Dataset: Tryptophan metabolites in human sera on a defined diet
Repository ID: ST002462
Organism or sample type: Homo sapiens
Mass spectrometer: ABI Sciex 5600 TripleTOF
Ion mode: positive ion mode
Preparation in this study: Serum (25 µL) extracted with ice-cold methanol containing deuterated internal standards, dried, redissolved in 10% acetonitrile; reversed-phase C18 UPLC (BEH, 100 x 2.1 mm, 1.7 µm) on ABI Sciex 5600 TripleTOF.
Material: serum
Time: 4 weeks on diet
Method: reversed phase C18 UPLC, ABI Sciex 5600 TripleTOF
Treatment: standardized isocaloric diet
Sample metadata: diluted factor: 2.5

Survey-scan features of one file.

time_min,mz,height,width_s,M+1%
13.23,411.818,7.3e2,80,-
13.26,380.298,3.1e4,7,-
13.26,397.301,1.5e4,9,23
13.26,264.296,3.0e3,9,-
13.26,339.252,1.1e3,11,-
13.26,293.242,6.8e2,14,-
13.30,471.349,7.8e3,7,32
13.30,489.361,5.6e3,9,-
13.30,423.247,1.3e3,14,27
13.30,437.300,6.4e2,21,-
13.34,468.361,5.8e4,9,34
13.34,257.202,4.0e4,7,-
13.34,278.278,1.3e4,18,16
13.34,318.275,7.9e3,21,21
13.34,279.187,7.3e3,7,-
13.34,171.118,2.3e3,7,-
13.34,261.249,1.8e3,18,16
13.34,239.190,1.3e3,14,-
13.34,401.264,8.8e2,14,-
13.38,475.378,2.7e3,11,-
13.38,314.304,2.2e3,14,-
13.38,312.193,1.4e3,9,-
13.38,325.235,1.4e3,9,-
13.38,296.327,1.2e3,14,22
13.38,453.394,6.9e2,9,-
13.42,357.342,3.9e3,41,-
13.42,439.316,2.4e3,9,-
13.42,353.270,1.3e3,11,-
13.42,498.369,1.3e3,11,34
13.42,275.191,1.2e3,11,-
13.42,298.306,8.6e2,9,-
13.42,480.362,7.9e2,23,-
13.42,473.873,7.4e2,11,65
13.42,432.353,6.8e2,9,-
13.42,476.855,6.2e2,14,-
13.46,316.260,4.7e3,12,27
13.46,429.425,4.5e3,12,23
13.46,382.315,4.3e3,11,-
13.46,454.336,1.8e3,16,-
13.46,432.319,1.6e3,12,40
13.46,331.300,1.3e3,14,27
13.46,443.345,7.4e2,11,-
13.46,497.398,7.1e2,21,-
13.46,451.858,6.5e2,9,-
13.46,270.272,6.1e2,30,-
13.49,369.393,9.6e3,124,31
13.49,294.275,6.4e3,14,26
13.49,334.272,2.7e3,18,26
13.49,410.305,1.5e3,9,40
13.49,312.288,7.4e2,21,-
13.53,485.367,2.6e4,7,29
13.53,452.328,3.1e3,14,29
13.53,413.184,2.9e3,9,19
13.53,271.235,2.7e3,9,23
13.53,351.202,1.5e3,9,-
13.53,253.221,9.4e2,9,-
13.57,494.380,7.7e4,7,29
13.57,280.294,4.8e4,18,21
13.57,320.291,2.7e4,23,20
13.57,263.265,7.2e3,9,21
13.57,437.264,2.8e3,12,28
13.57,307.297,2.7e3,14,23
13.57,245.252,2.5e3,9,20
13.57,415.280,1.7e3,12,29
13.57,369.217,1.2e3,12,-
13.57,451.319,8.4e2,14,-
13.57,229.167,6.2e2,7,-
13.61,411.318,1.6e4,9,25
13.61,371.321,7.3e3,7,-
13.61,353.270,1.4e3,9,-
13.61,364.324,6.5e2,21,37
13.65,336.288,4.7e3,11,29
13.65,339.252,1.2e3,14,-
13.69,228.220,2.0e3,11,-
13.69,483.862,1.4e3,14,-
13.69,480.882,1.2e3,9,57
13.69,472.369,1.1e3,9,-
13.69,214.202,9.8e2,11,20
13.72,482.378,4.4e4,11,30
13.72,296.291,2.6e4,23,-
13.72,318.275,1.6e4,9,-
13.72,461.344,2.3e3,9,51
13.72,439.330,2.0e3,9,14
13.72,382.484,1.3e3,23,33
13.72,244.216,1.2e3,9,-
13.72,458.866,1.1e3,9,55
13.72,450.351,1.0e3,14,52
13.72,226.204,7.4e2,14,-
13.72,436.851,7.3e2,7,-
13.72,428.334,6.7e2,14,55
13.72,408.355,6.4e2,16,-
13.72,200.185,6.4e2,9,-
13.80,478.348,3.2e4,9,18
13.80,499.385,1.4e3,11,-
13.80,186.167,1.3e3,9,-
13.80,169.138,6.8e2,14,-
13.84,279.678,1.2e3,9,-
13.88,417.313,1.1e3,14,40
13.88,395.297,1.1e3,14,53
13.88,282.308,9.8e2,25,-
13.88,172.149,6.7e2,9,-
13.95,497.400,3.8e4,7,24
13.95,277.245,1.4e3,9,-
13.95,454.344,1.4e3,14,-
13.95,295.259,1.1e3,14,-
13.99,297.294,7.1e3,9,-
13.99,319.280,4.6e3,9,-
13.99,279.262,4.5e3,9,-
13.99,278.278,1.6e3,21,-
13.99,385.338,1.3e3,14,-
13.99,479.378,1.1e3,11,48
13.99,184.092,8.9e2,9,-
13.99,261.249,7.7e2,16,-
13.99,371.401,7.6e2,60,-
13.99,226.240,7.2e2,7,-
13.99,379.252,6.7e2,9,-
13.99,415.324,6.6e2,9,-
13.99,476.898,6.4e2,9,85
13.99,471.380,6.1e2,9,-
14.03,490.369,2.3e3,14,55
14.03,235.193,1.5e3,7,-
14.03,465.875,1.4e3,14,61
14.03,457.359,1.2e3,25,45
14.03,487.892,1.2e3,9,55
14.03,480.372,7.2e2,11,-
14.07,451.282,9.0e3,7,-
14.07,429.298,7.2e3,7,30
14.07,468.354,3.0e3,14,46
14.07,446.333,2.5e3,11,-
14.07,457.363,8.9e2,18,60
14.07,343.286,6.2e2,16,-
14.11,446.339,1.8e3,18,44
14.11,435.345,8.4e2,11,36
14.11,443.859,7.4e2,11,52
14.15,496.396,3.8e5,9,-
14.15,497.399,2.5e5,9,25
14.15,454.345,1.2e4,7,23
14.15,494.823,7.7e3,7,25
14.15,478.384,4.8e3,9,-
14.18,267.677,1.9e3,12,-
14.18,276.664,6.7e2,9,-
14.22,365.176,1.0e3,9,-
14.22,334.287,7.2e2,21,-
14.26,56.053,1.4e3,60,-
14.26,424.321,1.0e3,18,54
14.26,401.334,9.9e2,7,-
14.26,445.359,6.7e2,18,-
14.30,320.291,9.9e3,11,31
14.30,465.299,8.5e3,7,-
14.30,443.314,4.2e3,9,-
14.30,299.310,2.1e3,11,-
14.30,263.265,1.7e3,9,-
14.30,489.394,8.4e2,11,-
14.30,198.205,8.3e2,14,-
14.30,402.305,7.9e2,9,40
14.34,335.163,1.2e4,9,-
14.34,313.178,2.3e3,11,-
14.34,205.107,2.2e3,9,12
14.34,149.037,2.2e3,9,-
14.34,91.061,1.0e3,9,-
14.34,303.265,7.9e2,14,-
14.38,480.365,3.7e3,14,-
14.38,497.880,8.0e2,11,-
14.38,494.900,6.9e2,18,50
14.38,219.197,6.7e2,14,27
14.41,481.367,1.9e3,9,19
14.41,280.686,1.2e3,9,-
14.45,284.325,5.8e4,14,23
14.45,482.416,1.4e4,7,23
14.45,298.306,1.1e4,14,25
14.45,481.403,7.1e3,7,-
14.45,438.348,3.1e3,9,42
14.45,339.338,1.5e3,12,33
14.49,475.362,1.3e3,21,49
14.49,393.269,1.1e3,16,22
14.53,320.291,1.2e4,12,22
14.53,308.329,7.0e3,16,25
14.53,348.327,4.1e3,11,21
14.53,301.174,2.9e3,9,22
14.53,364.323,1.6e3,16,-
14.53,263.265,1.5e3,12,25
14.53,446.349,1.4e3,9,-
14.53,291.300,8.6e2,16,21
14.53,283.273,7.1e2,9,-
14.53,389.313,6.5e2,23,-
14.57,280.294,9.0e3,12,26
14.57,453.345,8.5e2,16,40
14.61,449.342,1.9e3,18,27
14.61,489.339,1.7e3,16,33
14.64,479.317,1.0e4,9,28
14.64,413.314,3.5e3,60,28
14.64,425.338,2.2e3,14,32
14.64,465.336,1.8e3,14,32
14.64,257.275,1.5e3,14,21
14.64,407.326,1.2e3,18,22
14.64,252.259,7.5e2,16,-
14.68,457.333,4.4e3,9,23
14.68,474.361,1.7e3,14,-
14.72,214.202,1.6e3,14,-
14.72,431.330,7.9e2,21,-
